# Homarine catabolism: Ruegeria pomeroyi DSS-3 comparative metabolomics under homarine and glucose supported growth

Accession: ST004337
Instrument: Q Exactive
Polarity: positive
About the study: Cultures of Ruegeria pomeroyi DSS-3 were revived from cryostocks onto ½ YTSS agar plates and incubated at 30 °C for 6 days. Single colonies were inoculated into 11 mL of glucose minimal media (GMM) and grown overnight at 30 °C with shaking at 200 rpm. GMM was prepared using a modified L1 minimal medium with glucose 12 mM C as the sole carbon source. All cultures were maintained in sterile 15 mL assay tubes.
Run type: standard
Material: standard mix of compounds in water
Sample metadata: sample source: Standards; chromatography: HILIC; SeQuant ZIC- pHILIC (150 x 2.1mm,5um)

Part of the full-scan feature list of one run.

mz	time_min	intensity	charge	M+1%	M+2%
536.1651	3.40	7.2e4	-	-	-
290.2688	3.42	5.2e4	-	-	-
123.8858	3.42	4.3e4	-	-	-
137.1073	3.42	4.1e4	-	-	-
133.0511	3.43	9.3e4	-	-	-
196.0015	3.43	7.8e4	-	-	-
60.0582	3.43	7.5e4	-	-	-
363.1595	3.43	6.8e4	-	-	-
105.0449	3.43	6.7e4	-	-	-
106.0529	3.43	6.6e4	-	-	-
302.9342	3.43	5.5e4	-	-	-
91.0296	3.45	1.3e5	-	-	-
191.1040	3.45	1.3e5	-	-	-
93.0408	3.45	9.8e4	-	-	-
123.9326	3.45	4.6e4	-	-	-
226.1801	3.45	4.3e4	-	-	-
130.1591	3.47	1.4e5	-	-	-
135.0541	3.48	1.7e5	-	-	-
286.9605	3.48	1.1e5	-	-	-
161.0961	3.48	7.1e4	-	-	-
366.0630	3.48	6.4e4	-	-	-
264.9787	3.48	5.2e4	-	-	-
279.1590	3.48	5.0e4	-	-	-
108.0434	3.49	1.5e5	-	-	-
150.5566	3.49	1.5e5	-	-	-
150.1116	3.49	1.4e5	-	-	-
336.3260	3.49	6.3e4	-	-	-
260.0234	3.49	5.3e4	-	-	-
388.2085	3.49	3.9e4	-	-	-
95.0245	3.51	1.7e5	-	-	-
149.6005	3.51	1.4e5	-	-	-
299.1475	3.51	8.1e4	-	-	-
253.0256	3.51	5.7e4	-	-	-
303.1086	3.51	4.8e4	-	-	-
120.0432	3.51	4.3e4	-	-	-
154.9747	3.53	1.7e5	-	-	-
492.3237	3.53	1.1e5	-	-	-
255.0678	3.53	7.2e4	-	-	-
128.0376	3.53	6.7e4	-	-	-
208.1306	3.54	8.5e4	-	-	-
